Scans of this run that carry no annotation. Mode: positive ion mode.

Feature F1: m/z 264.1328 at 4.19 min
mz[131.0007]=100 mz[156.0345]=73 mz[262.1416]=47 mz[183.1016]=45 mz[147.0315]=34 mz[125.0996]=32 mz[101.0112]=30 mz[255.1257]=29 mz[126.0876]=27 mz[221.1520]=27 mz[70.9825]=26 mz[181.0455]=26 mz[191.0216]=26 mz[222.0912]=26 mz[244.1418]=26 mz[124.9995]=25 mz[119.0858]=24 mz[123.0889]=24 mz[192.0268]=24 mz[203.1807]=24 mz[209.0894]=24 mz[257.1245]=24 mz[204.8749]=24 mz[205.0328]=24 mz[262.2106]=23 mz[99.0803]=23 mz[138.0201]=23 mz[132.9932]=22 mz[133.0368]=21 mz[174.1318]=21 mz[186.1065]=21 mz[203.0182]=21 mz[227.0237]=21 mz[73.9779]=20 mz[167.0234]=20 mz[170.9921]=20

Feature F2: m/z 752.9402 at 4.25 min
mz[508.2795]=100 mz[508.7799]=87 mz[509.2835]=35 mz[264.1311]=15 mz[255.1172]=12 mz[409.2404]=11 mz[508.3756]=11 mz[507.2589]=10 mz[638.7021]=10 mz[427.7552]=9 mz[428.2575]=9 mz[275.0518]=9 mz[713.9516]=9 mz[538.2698]=9 mz[346.1592]=9 mz[383.1938]=8 mz[510.2775]=8 mz[594.2301]=8 mz[675.2231]=8 mz[177.0858]=8 mz[339.1488]=8 mz[187.1072]=8 mz[250.1900]=8 mz[391.1823]=8 mz[433.2387]=8 mz[222.0975]=8 mz[369.1828]=8 mz[448.2667]=8 mz[575.2587]=8 mz[354.3418]=7 mz[371.0244]=7 mz[582.1910]=7 mz[735.2401]=7 mz[124.0758]=7 mz[447.4707]=7 mz[485.3320]=7

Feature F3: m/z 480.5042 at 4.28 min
mz[391.0056]=100 mz[422.9945]=61 mz[393.0053]=46 mz[424.9957]=46 mz[466.9355]=35 mz[198.9368]=25 mz[289.9959]=22 mz[468.9333]=21 mz[156.0482]=21 mz[291.9990]=21 mz[223.9864]=18 mz[267.0785]=18 mz[464.9438]=17 mz[392.0089]=16 mz[480.5071]=15 mz[166.0689]=14 mz[217.9676]=13 mz[239.0155]=13 mz[478.4947]=13 mz[423.9966]=12 mz[211.9655]=12 mz[389.9874]=12 mz[241.9739]=12 mz[200.9365]=11 mz[307.1485]=11 mz[328.1669]=11 mz[342.1935]=11 mz[159.9776]=10 mz[427.0076]=10 mz[220.0053]=10 mz[448.4966]=10 mz[465.9832]=10 mz[395.0187]=10 mz[414.7092]=10 mz[165.0592]=10 mz[342.9450]=10

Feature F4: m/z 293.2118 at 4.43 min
mz[160.1353]=100 mz[273.2152]=100 mz[109.0995]=91 mz[275.1935]=90 mz[291.1525]=88 mz[277.2140]=87 mz[274.2126]=77 mz[259.0814]=73 mz[92.0564]=68 mz[254.9783]=67 mz[286.1454]=67 mz[173.0778]=66 mz[242.1000]=66 mz[253.0023]=66 mz[171.0963]=65 mz[203.1184]=61 mz[214.9837]=60 mz[244.0891]=60 mz[183.1295]=59 mz[247.1707]=59 mz[139.0039]=57 mz[151.1030]=57 mz[158.9673]=57 mz[203.1808]=57 mz[261.0776]=57 mz[104.9818]=56 mz[273.1438]=56 mz[170.0074]=55 mz[207.1115]=55 mz[248.1165]=55 mz[162.9718]=54 mz[243.2069]=54 mz[290.2231]=54 mz[121.0989]=52 mz[161.0997]=52 mz[289.1900]=52

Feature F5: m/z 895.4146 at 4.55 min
mz[893.3992]=100 mz[471.2702]=36 mz[226.9460]=18 mz[509.9639]=11 mz[725.3269]=11 mz[494.9453]=10 mz[447.1027]=10 mz[674.4041]=10 mz[728.3220]=9 mz[727.3267]=9 mz[147.9976]=9 mz[247.1332]=9 mz[610.3796]=9 mz[374.0626]=8 mz[851.6555]=8 mz[717.4222]=8 mz[732.3716]=8 mz[617.0749]=8 mz[414.1746]=8 mz[862.3228]=8 mz[275.0846]=7 mz[614.0530]=7 mz[828.5197]=7 mz[331.1064]=7 mz[415.2039]=7 mz[564.7720]=7 mz[599.2891]=7 mz[289.1393]=7 mz[493.9452]=7 mz[770.7668]=7 mz[627.3955]=7 mz[159.8217]=7 mz[372.1750]=7 mz[663.2100]=7 mz[736.8107]=7 mz[892.3969]=7

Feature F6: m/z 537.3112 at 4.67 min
mz[535.2874]=100 mz[277.0585]=77 mz[467.2642]=73 mz[341.1672]=72 mz[407.0165]=68 mz[381.9711]=67 mz[529.4956]=67 mz[534.3124]=67 mz[232.1288]=63 mz[437.9858]=63 mz[316.7285]=62 mz[388.8120]=62 mz[490.1763]=62 mz[460.2698]=61 mz[528.5092]=58 mz[519.4869]=57 mz[219.1089]=56 mz[178.1173]=55 mz[268.9630]=54 mz[405.1517]=52 mz[462.9807]=52 mz[481.1578]=52 mz[491.1315]=52 mz[461.1284]=51 mz[470.0991]=51 mz[291.9275]=50 mz[331.1841]=49 mz[429.9142]=49 mz[458.1631]=49 mz[519.9814]=49 mz[530.9161]=49 mz[534.1263]=49 mz[169.1003]=48 mz[220.1382]=48 mz[227.1108]=48 mz[254.1241]=48

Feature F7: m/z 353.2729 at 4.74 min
mz[261.2215]=100 mz[277.1345]=35 mz[243.2090]=24 mz[149.1331]=23 mz[173.1318]=22 mz[262.2243]=21 mz[335.2601]=20 mz[244.2099]=19 mz[107.0866]=16 mz[135.1171]=14 mz[123.1164]=13 mz[163.1426]=12 mz[219.1737]=10 mz[191.1384]=9 mz[289.1760]=9 mz[275.1596]=8 mz[277.1742]=8 mz[177.1630]=8 mz[279.2328]=8 mz[109.0985]=8 mz[119.0816]=8 mz[201.1604]=7 mz[159.1142]=7 mz[313.1747]=7 mz[338.1028]=7 mz[337.2805]=7 mz[163.1116]=6 mz[95.0844]=6 mz[264.1317]=6 mz[298.2108]=6 mz[93.0711]=5 mz[122.1034]=5 mz[242.7788]=5 mz[286.9506]=5 mz[338.1816]=5 mz[149.0891]=5

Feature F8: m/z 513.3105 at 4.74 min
mz[353.2676]=100 mz[261.2213]=84 mz[511.2839]=63 mz[243.2036]=31 mz[335.2560]=27 mz[163.1476]=26 mz[405.2547]=25 mz[262.2215]=24 mz[354.2693]=24 mz[497.3095]=22 mz[121.0990]=21 mz[135.1200]=20 mz[283.1873]=20 mz[461.2781]=20 mz[437.2851]=18 mz[149.1325]=17 mz[151.1103]=17 mz[498.3291]=17 mz[506.2012]=16 mz[191.1475]=16 mz[211.1492]=16 mz[297.2218]=16 mz[387.0913]=16 mz[177.1730]=16 mz[285.1801]=16 mz[145.1018]=15 mz[157.1035]=15 mz[163.1090]=15 mz[277.1381]=15 mz[408.2301]=15 mz[201.1576]=15 mz[411.1989]=15 mz[490.2984]=15 mz[179.0961]=14 mz[342.2562]=14 mz[119.0903]=14

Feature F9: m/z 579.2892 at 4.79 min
mz[353.2655]=100 mz[513.3042]=32 mz[354.2654]=18 mz[355.2639]=17 mz[420.7169]=12 mz[308.9667]=11 mz[318.1217]=11 mz[293.1939]=11 mz[136.9747]=11 mz[343.0483]=11 mz[519.4826]=11 mz[520.9442]=11 mz[275.1308]=10 mz[430.9094]=10 mz[288.9201]=10 mz[561.2776]=10 mz[165.1232]=10 mz[234.9299]=10 mz[341.0526]=10 mz[434.4944]=10 mz[464.0478]=10 mz[491.0568]=10 mz[511.2744]=10 mz[521.1213]=10 mz[149.0259]=10 mz[372.0449]=10 mz[449.5229]=10 mz[471.2478]=10 mz[528.5138]=10 mz[167.1033]=9 mz[263.2398]=9 mz[331.2856]=9 mz[230.9829]=9 mz[284.1560]=9 mz[294.1693]=9 mz[429.3369]=9

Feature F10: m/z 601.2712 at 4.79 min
mz[345.0186]=100 mz[270.9816]=86 mz[599.2712]=86 mz[233.1366]=69 mz[506.8283]=67 mz[291.0103]=55 mz[153.0762]=54 mz[538.2971]=54 mz[553.2745]=54 mz[337.1079]=53 mz[158.9983]=52 mz[329.2169]=51 mz[346.0293]=51 mz[275.0450]=49 mz[277.1912]=49 mz[381.9868]=49 mz[339.1962]=48 mz[554.2604]=47 mz[317.1888]=46 mz[343.0999]=46 mz[534.8673]=46 mz[398.8912]=45 mz[401.0404]=44 mz[450.1518]=44 mz[517.1447]=42 mz[207.1087]=41 mz[226.0893]=41 mz[403.1834]=41 mz[563.2643]=41 mz[288.9986]=38 mz[537.3145]=33

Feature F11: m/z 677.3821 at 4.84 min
mz[677.3729]=100 mz[515.3159]=20 mz[674.3010]=12 mz[601.2631]=9 mz[675.3422]=9 mz[408.2103]=9 mz[359.0106]=8 mz[532.0132]=8 mz[398.8278]=8 mz[669.3645]=7 mz[543.1843]=7 mz[163.1473]=7 mz[417.1367]=7 mz[191.1358]=7 mz[211.0598]=7 mz[441.3036]=7 mz[497.8898]=7 mz[584.9745]=7 mz[412.6897]=7 mz[453.2143]=7 mz[611.3096]=7 mz[183.1027]=7 mz[631.8652]=7 mz[661.1824]=7 mz[317.1890]=6 mz[401.1642]=6 mz[204.9606]=6 mz[301.1117]=6 mz[186.0416]=6 mz[187.1072]=6 mz[361.2228]=6 mz[363.1886]=6 mz[367.1589]=6 mz[665.4058]=6 mz[599.2615]=6 mz[675.2678]=6

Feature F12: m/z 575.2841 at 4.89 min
mz[353.2647]=100 mz[331.2863]=43 mz[332.2896]=40 mz[293.1783]=38 mz[313.2658]=37 mz[341.0502]=34 mz[257.2473]=33 mz[354.2731]=30 mz[212.9839]=29 mz[549.5947]=25 mz[125.0619]=23 mz[353.2038]=22 mz[561.2637]=22 mz[562.2685]=22 mz[155.1020]=21 mz[159.0001]=21 mz[275.0470]=21 mz[440.3134]=21 mz[248.1261]=20 mz[529.2733]=20 mz[530.2484]=20 mz[249.1145]=19 mz[509.2778]=19 mz[249.0065]=18 mz[137.9992]=17 mz[140.9890]=17 mz[199.0408]=17 mz[229.0707]=17 mz[449.1056]=16 mz[239.2322]=16 mz[285.1332]=16 mz[383.2756]=16 mz[512.2103]=16 mz[542.2896]=16 mz[230.9904]=15 mz[311.1817]=15

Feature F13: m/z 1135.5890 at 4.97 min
mz[579.2816]=100 mz[353.2635]=54 mz[580.2850]=32 mz[582.2804]=12 mz[581.2771]=11 mz[343.0206]=11 mz[354.2647]=10 mz[561.2855]=9 mz[273.1900]=7 mz[351.1645]=7 mz[533.1888]=7 mz[982.7340]=6 mz[354.3041]=6 mz[395.2746]=6 mz[581.0341]=6 mz[1054.3281]=6 mz[355.2672]=6 mz[513.3148]=6 mz[415.2567]=5 mz[428.6527]=5 mz[445.3051]=5 mz[1118.6200]=5 mz[230.9933]=5 mz[339.1816]=5 mz[342.0556]=5 mz[893.1165]=5 mz[707.2033]=5 mz[341.0499]=5 mz[514.3111]=5 mz[596.6953]=5 mz[775.1934]=5 mz[601.2433]=5

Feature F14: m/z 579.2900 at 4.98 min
mz[353.2642]=100 mz[354.2679]=22 mz[561.2705]=10 mz[341.0494]=10 mz[248.9987]=8 mz[355.2704]=5 mz[513.2953]=4 mz[562.2774]=4 mz[230.9930]=4 mz[445.2987]=3 mz[353.1137]=3 mz[395.2689]=2 mz[416.3847]=2 mz[225.0733]=2 mz[250.0103]=2 mz[418.2874]=2 mz[375.2912]=2 mz[231.9969]=2 mz[185.0303]=2 mz[570.7983]=2 mz[288.0810]=2 mz[305.1203]=2 mz[461.2909]=2 mz[563.2739]=2

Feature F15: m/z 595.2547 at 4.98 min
mz[264.9683]=100 mz[282.9770]=47 mz[295.1945]=45 mz[369.2249]=31 mz[313.2023]=20 mz[130.9972]=17 mz[331.2084]=16 mz[140.9865]=16 mz[578.2452]=16 mz[273.2326]=14 mz[191.0201]=14 mz[192.9558]=14 mz[199.0967]=14 mz[358.0297]=14 mz[439.2458]=14 mz[71.0597]=13 mz[218.1467]=13 mz[301.0769]=13 mz[455.1521]=13 mz[489.1225]=13 mz[167.0004]=13 mz[269.2275]=13 mz[375.0291]=13 mz[300.9906]=13 mz[204.9462]=12 mz[265.9679]=12 mz[273.1800]=12 mz[296.2003]=12 mz[309.2081]=12 mz[259.2094]=12 mz[577.2442]=12 mz[136.9863]=12 mz[249.0107]=12 mz[479.6835]=12 mz[222.9582]=11 mz[293.1836]=11

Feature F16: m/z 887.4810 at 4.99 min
mz[601.2572]=100 mz[579.2802]=19 mz[602.2615]=18 mz[580.2786]=14 mz[353.2672]=14 mz[595.2403]=13 mz[596.2601]=13 mz[184.0760]=10 mz[619.3062]=9 mz[220.1293]=8 mz[386.9973]=8 mz[604.2880]=8 mz[845.2264]=8 mz[513.2994]=8 mz[561.2168]=8 mz[613.2665]=8 mz[856.4416]=8 mz[596.2277]=7 mz[603.2171]=7 mz[189.0886]=7 mz[395.2071]=7 mz[445.8972]=7 mz[268.9989]=7 mz[361.0145]=7 mz[399.2131]=7 mz[595.7296]=7 mz[167.0029]=7 mz[277.1381]=7 mz[413.2313]=7 mz[503.1788]=7 mz[622.2019]=7 mz[707.1923]=7 mz[597.2351]=6 mz[614.2751]=6 mz[603.2686]=5

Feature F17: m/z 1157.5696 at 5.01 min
mz[601.2609]=100 mz[602.2646]=24 mz[1117.0820]=14 mz[603.2726]=12 mz[579.2744]=12 mz[465.6522]=10 mz[1140.5375]=10 mz[571.2839]=9 mz[652.1093]=8 mz[475.2651]=8 mz[1153.5442]=8 mz[596.2518]=8 mz[516.2894]=7 mz[604.2905]=7 mz[1003.6684]=7 mz[479.2040]=7 mz[515.3115]=7 mz[569.0695]=7 mz[598.2173]=7 mz[628.2976]=7 mz[1108.5492]=7 mz[580.2806]=6 mz[920.1764]=6 mz[508.2223]=6 mz[600.2292]=6 mz[687.1616]=6 mz[891.4511]=6 mz[513.2953]=6 mz[597.2267]=6 mz[595.2590]=6 mz[1113.5771]=5

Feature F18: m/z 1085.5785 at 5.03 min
mz[595.2422]=100 mz[601.2521]=30 mz[596.2412]=21 mz[613.2449]=12 mz[597.2474]=11 mz[614.2451]=10 mz[461.9836]=10 mz[744.3058]=9 mz[403.1433]=9 mz[513.2964]=9 mz[485.2206]=9 mz[514.3043]=8 mz[289.1121]=8 mz[665.1639]=8 mz[750.3065]=8 mz[311.2481]=7 mz[375.0291]=7 mz[787.1852]=7 mz[577.2422]=7 mz[597.5703]=7 mz[598.2272]=7 mz[1071.5801]=7 mz[242.9121]=7 mz[265.9687]=7 mz[797.3578]=7 mz[352.2840]=6 mz[503.0672]=6 mz[931.9620]=6 mz[418.9633]=6 mz[634.8647]=6 mz[658.2324]=6 mz[687.2296]=6 mz[808.3763]=6 mz[375.1486]=6 mz[612.2738]=6 mz[1039.3441]=6

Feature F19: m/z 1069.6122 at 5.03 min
mz[513.3007]=100 mz[514.3052]=47 mz[515.3051]=17 mz[511.2988]=5 mz[601.2617]=5 mz[353.2650]=4 mz[602.2497]=4 mz[576.2752]=3 mz[512.2763]=3 mz[513.0163]=3 mz[861.7906]=3 mz[249.0012]=3 mz[888.3702]=3 mz[435.2122]=3 mz[511.8450]=3 mz[333.1972]=3 mz[512.3085]=3 mz[602.2839]=3 mz[1004.2047]=3 mz[532.6188]=3 mz[774.1294]=3 mz[513.4041]=3 mz[362.1953]=3 mz[402.0732]=3 mz[357.1867]=2 mz[571.1367]=2 mz[575.2676]=2 mz[1038.8052]=2 mz[354.2639]=2 mz[516.3092]=2

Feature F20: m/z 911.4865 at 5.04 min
mz[601.2604]=100 mz[602.2619]=22 mz[603.2563]=14 mz[595.2445]=12 mz[513.3018]=8 mz[270.9871]=8 mz[82.0630]=7 mz[275.2198]=7 mz[205.0374]=7 mz[599.2401]=7 mz[679.2291]=6 mz[582.2336]=6 mz[455.2243]=6 mz[264.9564]=5 mz[266.9693]=5 mz[353.2745]=5 mz[462.9936]=5 mz[476.2506]=5 mz[482.1581]=5 mz[203.1723]=5 mz[269.0120]=5 mz[386.0309]=5 mz[579.2650]=5 mz[540.2610]=5 mz[624.2289]=5 mz[630.3298]=5 mz[909.4999]=5 mz[286.9539]=5 mz[363.2110]=5 mz[627.2906]=5 mz[908.6284]=5 mz[387.0090]=4 mz[436.3131]=4 mz[499.0935]=4 mz[604.2707]=4 mz[642.2774]=4

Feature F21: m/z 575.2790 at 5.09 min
mz[353.2667]=100 mz[331.2811]=47 mz[354.2727]=34 mz[529.2650]=24 mz[530.2737]=19 mz[575.2706]=19 mz[293.1747]=18 mz[249.0062]=16 mz[341.0568]=16 mz[445.2799]=14 mz[572.2791]=14 mz[313.2725]=14 mz[332.2954]=12 mz[183.0730]=11 mz[474.2379]=11 mz[481.3032]=11 mz[379.1684]=10 mz[163.1320]=10 mz[158.9298]=10 mz[158.9968]=10 mz[301.1358]=10 mz[152.8252]=10 mz[515.2639]=10 mz[176.9825]=10 mz[291.1292]=10 mz[231.0296]=9 mz[311.1862]=9 mz[209.0102]=9 mz[127.1178]=9 mz[137.1332]=9 mz[230.9872]=9 mz[239.2320]=9 mz[257.2429]=9 mz[275.0484]=9 mz[464.0909]=9 mz[293.0577]=8

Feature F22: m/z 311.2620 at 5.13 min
mz[98.0886]=100 mz[257.1505]=94 mz[175.0815]=84 mz[195.9505]=78 mz[166.0860]=77 mz[237.2173]=77 mz[309.1291]=75 mz[219.2035]=72 mz[279.2263]=72 mz[120.0217]=70 mz[215.1912]=70 mz[265.1288]=69 mz[293.2432]=69 mz[271.2693]=66 mz[309.0266]=64 mz[251.0849]=63 mz[220.2153]=59 mz[139.1120]=58 mz[199.1729]=58 mz[204.9864]=58 mz[156.8444]=56 mz[275.2020]=56 mz[285.9977]=56 mz[150.1335]=55 mz[153.1281]=55 mz[168.9609]=55 mz[277.2180]=55

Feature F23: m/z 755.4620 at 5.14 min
mz[510.2932]=100 mz[510.7976]=66 mz[511.2973]=25 mz[265.1362]=17 mz[429.2687]=13 mz[755.4521]=7 mz[513.3260]=6 mz[256.1367]=5 mz[512.2822]=5 mz[510.8681]=5 mz[147.0382]=5 mz[511.7998]=5 mz[529.2664]=4 mz[294.1867]=4 mz[320.9467]=4 mz[691.2693]=3 mz[753.3705]=3 mz[431.2570]=3 mz[137.0634]=3 mz[417.1694]=3 mz[501.8055]=3 mz[156.0304]=3 mz[267.1291]=3 mz[383.1701]=3 mz[509.4488]=3 mz[512.9360]=3 mz[528.2286]=3 mz[450.2579]=3 mz[293.0650]=3 mz[266.1368]=3 mz[429.7667]=3 mz[430.2739]=3 mz[528.8417]=3 mz[149.1306]=2 mz[311.2629]=2 mz[388.1615]=2

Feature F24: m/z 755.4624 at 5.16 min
mz[510.7949]=100 mz[510.2932]=76 mz[511.2946]=49 mz[265.1346]=23 mz[513.2988]=12 mz[429.2664]=12 mz[430.2743]=9 mz[293.0510]=9 mz[511.7987]=8 mz[429.7628]=7 mz[460.3130]=7 mz[529.2558]=6 mz[158.9926]=6 mz[345.1971]=6 mz[596.2324]=5 mz[481.4989]=5 mz[752.5400]=5 mz[231.2415]=5 mz[383.1686]=5 mz[531.2698]=5 mz[163.0787]=5 mz[365.1673]=5 mz[512.2869]=5 mz[219.0561]=4 mz[311.2028]=4 mz[510.2236]=4 mz[293.1839]=4 mz[514.3248]=4 mz[275.0352]=4 mz[147.0260]=4 mz[373.1511]=4 mz[595.1555]=4 mz[431.2650]=4 mz[512.7797]=4 mz[737.3784]=4 mz[751.5165]=4

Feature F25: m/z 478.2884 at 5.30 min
mz[446.2544]=100 mz[204.1066]=89 mz[467.8021]=89 mz[324.1522]=84 mz[298.1661]=82 mz[475.2689]=82 mz[360.1680]=79 mz[265.0737]=77 mz[400.1640]=77 mz[277.0950]=75 mz[411.2231]=75 mz[475.7687]=75 mz[247.9973]=72 mz[121.0682]=70 mz[151.0736]=70 mz[208.9773]=70 mz[399.1097]=70 mz[467.2866]=70 mz[332.9030]=69 mz[476.2897]=69 mz[436.0056]=67 mz[170.9167]=66 mz[293.9269]=64 mz[370.1467]=64 mz[216.9637]=62 mz[359.1716]=62 mz[363.1807]=62 mz[425.0137]=61 mz[265.3329]=59 mz[475.3607]=59 mz[401.1997]=57

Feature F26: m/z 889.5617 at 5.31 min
mz[601.2676]=100 mz[514.3063]=64 mz[595.7327]=59 mz[602.2741]=59 mz[128.0596]=58 mz[328.2029]=58 mz[605.7516]=54 mz[174.0321]=53 mz[133.1034]=52 mz[580.2804]=47 mz[618.8061]=47 mz[579.2745]=46 mz[540.3212]=45 mz[597.2444]=45 mz[822.6752]=45 mz[452.2442]=44 mz[611.1417]=44 mz[827.8721]=44 mz[205.0830]=43 mz[503.1877]=43 mz[860.7452]=43 mz[539.3129]=42 mz[779.3153]=42 mz[452.9851]=41 mz[577.1163]=38 mz[666.6943]=38 mz[726.7432]=38 mz[603.2510]=37 mz[881.3379]=37 mz[466.1942]=33 mz[887.9801]=30 mz[595.2475]=27

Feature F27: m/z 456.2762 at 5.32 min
mz[453.2587]=100 mz[155.1019]=50 mz[409.2520]=47 mz[389.7112]=44 mz[453.3156]=43 mz[134.0142]=42 mz[188.1020]=42 mz[254.1432]=42 mz[221.1285]=40 mz[135.1177]=39 mz[177.1089]=39 mz[234.9664]=37 mz[414.9929]=37 mz[187.1125]=36 mz[282.1700]=35 mz[287.1866]=33 mz[102.0459]=32 mz[243.1199]=32 mz[377.2021]=31 mz[389.2046]=31 mz[454.0616]=31 mz[201.1011]=30 mz[437.0825]=30 mz[256.0121]=29 mz[363.1882]=29 mz[177.0508]=28 mz[271.9118]=28 mz[293.1700]=28 mz[337.2234]=28 mz[400.0724]=27

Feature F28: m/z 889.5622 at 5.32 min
mz[601.2714]=100 mz[596.2429]=31 mz[602.2515]=31 mz[568.5380]=23 mz[315.0339]=22 mz[809.0668]=21 mz[562.7494]=19 mz[141.0739]=19 mz[321.9274]=19 mz[508.1956]=19 mz[658.4060]=19 mz[347.1630]=18 mz[842.8732]=18 mz[885.8866]=18 mz[393.1722]=17 mz[825.9722]=17 mz[413.2717]=17 mz[595.2456]=17 mz[867.5490]=17 mz[539.3040]=16 mz[886.5859]=14

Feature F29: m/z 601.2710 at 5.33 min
mz[270.9843]=100 mz[345.0171]=78 mz[197.0130]=71 mz[93.0711]=68 mz[323.1855]=60 mz[513.2056]=60 mz[319.2245]=58 mz[567.6083]=58 mz[339.2034]=55 mz[289.1494]=52 mz[379.1371]=52 mz[198.9704]=51 mz[292.9145]=51 mz[329.1987]=51 mz[521.7665]=51 mz[137.0632]=49 mz[404.2109]=49 mz[409.1594]=48 mz[424.1075]=48 mz[50.9272]=46 mz[291.2071]=46 mz[390.9930]=46 mz[464.1162]=46 mz[520.4944]=46 mz[553.7824]=46 mz[563.1130]=46 mz[599.3911]=46 mz[476.5764]=45 mz[315.0162]=44 mz[429.2336]=44 mz[513.2778]=44 mz[599.1135]=44 mz[204.9291]=43 mz[499.2669]=43 mz[524.2697]=43 mz[549.7714]=41

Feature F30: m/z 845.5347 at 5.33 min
mz[381.1121]=100 mz[539.3640]=93 mz[734.9749]=89 mz[814.9532]=87 mz[306.0422]=85 mz[357.1566]=85 mz[764.9595]=85 mz[383.1350]=83 mz[583.2756]=81 mz[293.0984]=80 mz[329.2010]=80 mz[448.9702]=78 mz[520.2130]=78 mz[479.2869]=76 mz[724.0739]=76 mz[778.4822]=74 mz[264.8016]=72 mz[390.1003]=70 mz[578.1734]=70 mz[622.8474]=70 mz[434.4486]=69 mz[718.3179]=69 mz[726.0406]=69 mz[233.1821]=67 mz[435.1998]=67 mz[485.3095]=67 mz[510.8370]=67 mz[771.3909]=67 mz[300.9664]=65 mz[451.7830]=65 mz[842.5555]=65 mz[843.5823]=50

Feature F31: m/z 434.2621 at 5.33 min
mz[133.0874]=100 mz[431.7411]=100 mz[432.2475]=60 mz[221.1344]=58 mz[290.0807]=52 mz[392.1548]=52 mz[423.7756]=52 mz[373.1392]=51 mz[385.2336]=51 mz[431.2545]=51 mz[192.0143]=50 mz[413.1908]=49 mz[222.1388]=47 mz[271.1510]=47 mz[277.2209]=47 mz[350.9368]=47 mz[377.2214]=47 mz[177.1150]=46 mz[237.1066]=46 mz[418.2950]=45 mz[209.1169]=43 mz[281.1346]=43 mz[367.2005]=43 mz[98.9853]=42 mz[191.1053]=42 mz[287.1528]=42 mz[226.9429]=41 mz[350.8772]=40 mz[119.0186]=39 mz[181.0991]=39 mz[304.1928]=39 mz[335.6866]=39

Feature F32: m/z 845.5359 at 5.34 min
mz[226.9518]=100 mz[807.9855]=68 mz[842.6063]=61 mz[277.2340]=60 mz[844.0287]=55 mz[707.4460]=50 mz[330.2393]=49 mz[539.3251]=47 mz[806.4193]=47 mz[133.0873]=46 mz[698.1658]=46 mz[405.1956]=44 mz[278.2191]=44 mz[621.2092]=44 mz[579.1785]=43 mz[683.3896]=42 mz[675.9238]=41 mz[76.9792]=40 mz[313.1714]=40 mz[479.2255]=40 mz[519.9268]=40 mz[749.1618]=40 mz[288.1281]=39 mz[794.3706]=39 mz[131.0837]=37 mz[607.9575]=37 mz[613.0616]=37 mz[205.0886]=36 mz[626.1394]=36 mz[842.0179]=36 mz[229.1547]=35 mz[460.5387]=35 mz[741.7558]=35 mz[776.9888]=34 mz[444.9267]=33 mz[727.4083]=33

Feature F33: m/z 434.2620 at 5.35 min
mz[300.1003]=100 mz[240.1099]=92 mz[207.0541]=85 mz[243.1229]=83 mz[423.2635]=83 mz[338.0789]=80 mz[121.0616]=79 mz[253.1636]=79 mz[409.7350]=77 mz[281.1846]=76 mz[133.0873]=74 mz[251.2168]=74 mz[209.0031]=70 mz[393.1686]=70 mz[271.1574]=68 mz[287.1426]=68 mz[142.0755]=67 mz[177.1094]=67 mz[343.1328]=67 mz[431.7440]=67 mz[265.1610]=65 mz[149.0938]=64 mz[191.1438]=64 mz[221.1372]=64 mz[424.2754]=64 mz[311.1918]=62 mz[324.1126]=62 mz[200.0807]=61 mz[245.1098]=61 mz[409.2357]=61 mz[190.1545]=59 mz[409.1793]=59 mz[432.2428]=59 mz[145.0178]=58 mz[388.1882]=58 mz[305.1618]=55

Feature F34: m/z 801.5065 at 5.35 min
mz[801.4953]=100 mz[243.1260]=6 mz[514.3088]=5 mz[540.0110]=5 mz[737.9611]=5 mz[738.8805]=4 mz[618.2267]=4 mz[267.1676]=4 mz[669.1319]=4 mz[195.0985]=4 mz[572.1308]=4 mz[735.5671]=4 mz[514.1797]=4 mz[784.0277]=4 mz[349.0267]=4 mz[510.3016]=4 mz[604.2731]=4 mz[799.3969]=4 mz[356.1417]=4 mz[422.1423]=4 mz[533.7536]=4 mz[608.7723]=4 mz[723.1956]=4 mz[755.2065]=4 mz[798.7067]=4 mz[415.1549]=3 mz[696.4683]=3 mz[797.3911]=3 mz[799.4457]=3

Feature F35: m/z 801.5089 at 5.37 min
mz[183.0728]=100 mz[124.0756]=95 mz[238.1097]=95 mz[330.1453]=95 mz[545.2635]=93 mz[148.0798]=90 mz[161.0618]=88 mz[570.9272]=88 mz[611.1513]=88 mz[731.2350]=85 mz[710.9705]=79 mz[295.1086]=77 mz[428.2321]=77 mz[149.1327]=75 mz[701.8411]=74 mz[790.2590]=74 mz[519.1058]=72 mz[277.2208]=71 mz[430.9793]=71 mz[797.8746]=71 mz[798.5372]=71 mz[487.1393]=69 mz[730.9929]=69 mz[233.1912]=67 mz[342.2339]=67 mz[692.7339]=67 mz[797.4496]=67 mz[447.0660]=66 mz[477.3064]=66 mz[571.7596]=66 mz[221.1106]=64 mz[243.1199]=64 mz[262.9136]=64 mz[269.1229]=64 mz[361.1278]=64 mz[387.9922]=64

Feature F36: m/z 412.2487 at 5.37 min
mz[133.0643]=100 mz[409.7325]=89 mz[345.1855]=71 mz[401.7578]=71 mz[152.1247]=69 mz[279.2225]=61 mz[409.2554]=60 mz[145.0394]=59 mz[215.1266]=58 mz[254.1462]=58 mz[277.2142]=58 mz[309.1624]=58 mz[356.2093]=58 mz[366.7201]=58 mz[277.0916]=56 mz[124.1155]=55 mz[209.1189]=55 mz[219.1147]=55 mz[260.1169]=54 mz[410.2307]=54 mz[258.9339]=53 mz[401.2474]=53 mz[331.8543]=52 mz[353.2108]=52 mz[100.9992]=51 mz[227.1257]=51 mz[391.1739]=51 mz[211.2475]=49 mz[214.0392]=49 mz[374.1700]=49 mz[333.1898]=48 mz[401.7179]=48 mz[165.0902]=47 mz[295.1154]=47 mz[368.1005]=47 mz[373.2544]=47

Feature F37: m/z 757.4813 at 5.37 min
mz[164.1195]=100 mz[421.2392]=93 mz[219.1353]=90 mz[516.3124]=83 mz[258.0028]=78 mz[370.0776]=78 mz[461.2138]=78 mz[753.3675]=78 mz[755.4119]=76 mz[481.7909]=75 mz[535.2352]=75 mz[708.2615]=75 mz[474.0208]=73 mz[739.4162]=73 mz[313.1766]=71 mz[368.2308]=71 mz[401.2354]=71 mz[410.0816]=71 mz[741.8697]=71 mz[401.1717]=70 mz[702.8907]=70 mz[216.9305]=68 mz[595.2469]=68 mz[754.5184]=68 mz[265.0898]=66 mz[695.8856]=66 mz[159.9999]=64 mz[203.0701]=64 mz[271.1672]=64 mz[691.7758]=64 mz[753.5095]=64 mz[513.2911]=63 mz[523.2903]=63 mz[653.1769]=61 mz[156.0824]=59 mz[413.2675]=59

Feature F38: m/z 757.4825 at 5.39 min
mz[755.3916]=100 mz[645.4689]=82 mz[539.3085]=80 mz[754.7339]=79 mz[622.7827]=75 mz[694.6788]=73 mz[738.5112]=73 mz[696.9939]=72 mz[725.2846]=68 mz[593.5440]=66 mz[546.2632]=65 mz[749.3309]=65 mz[314.1443]=63 mz[507.3569]=63 mz[571.2079]=63 mz[636.0988]=63 mz[755.3137]=63 mz[173.0987]=62 mz[226.9459]=62 mz[231.1716]=62 mz[498.2224]=62 mz[753.0400]=62 mz[559.3741]=61 mz[642.0353]=61 mz[657.2217]=61 mz[685.7487]=61 mz[242.2921]=59 mz[474.9919]=59 mz[583.9973]=59 mz[648.1362]=59 mz[658.9422]=59 mz[737.4987]=59 mz[187.1478]=58 mz[366.1411]=58 mz[595.2179]=58 mz[725.2310]=58

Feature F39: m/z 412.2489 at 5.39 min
mz[409.2254]=100 mz[335.1835]=81 mz[311.1919]=49 mz[165.1254]=46 mz[243.1509]=44 mz[287.1427]=44 mz[345.1819]=42 mz[335.2075]=41 mz[233.0727]=40 mz[341.2001]=39 mz[353.1772]=38 mz[133.0965]=37 mz[156.0352]=37 mz[229.1036]=37 mz[230.1138]=36 mz[276.1152]=36 mz[185.1034]=35 mz[231.8863]=35 mz[355.2935]=35 mz[395.2307]=35 mz[209.1125]=34 mz[337.1795]=34 mz[410.2389]=33 mz[201.0926]=32 mz[352.6912]=32 mz[409.7434]=32 mz[256.1267]=31 mz[301.1563]=31 mz[187.1097]=30 mz[347.1666]=30 mz[252.1546]=30 mz[323.2320]=29 mz[355.1847]=29 mz[171.0596]=28 mz[214.1084]=26 mz[317.1735]=25

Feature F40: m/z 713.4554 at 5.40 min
mz[200.1033]=100 mz[246.1205]=60 mz[502.3041]=58 mz[630.7944]=58 mz[278.1793]=57 mz[567.6984]=55 mz[318.0293]=54 mz[415.1267]=54 mz[599.3618]=54 mz[407.1796]=53 mz[379.2068]=52 mz[630.4451]=52 mz[541.1772]=50 mz[555.2163]=50 mz[667.9177]=50 mz[682.3654]=49 mz[199.0884]=48 mz[250.1015]=48 mz[165.0924]=47 mz[652.5617]=47 mz[512.7819]=46 mz[558.8894]=46 mz[601.3806]=46 mz[442.9058]=45 mz[109.0621]=43 mz[512.2682]=43 mz[259.1133]=42 mz[588.0585]=42 mz[710.5250]=42 mz[237.1250]=41 mz[413.2676]=41 mz[564.2658]=41 mz[290.1519]=40 mz[385.2453]=40 mz[400.1958]=40 mz[476.8110]=39

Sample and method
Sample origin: Cyanobacteria
Acquired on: maXis
Study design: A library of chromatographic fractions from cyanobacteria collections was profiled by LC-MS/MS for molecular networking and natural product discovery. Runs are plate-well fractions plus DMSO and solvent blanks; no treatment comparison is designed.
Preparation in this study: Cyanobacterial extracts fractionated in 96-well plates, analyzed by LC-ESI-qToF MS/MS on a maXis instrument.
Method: LC-ESI-qToF MS/MS, maXis
Study: Cyanobacteria
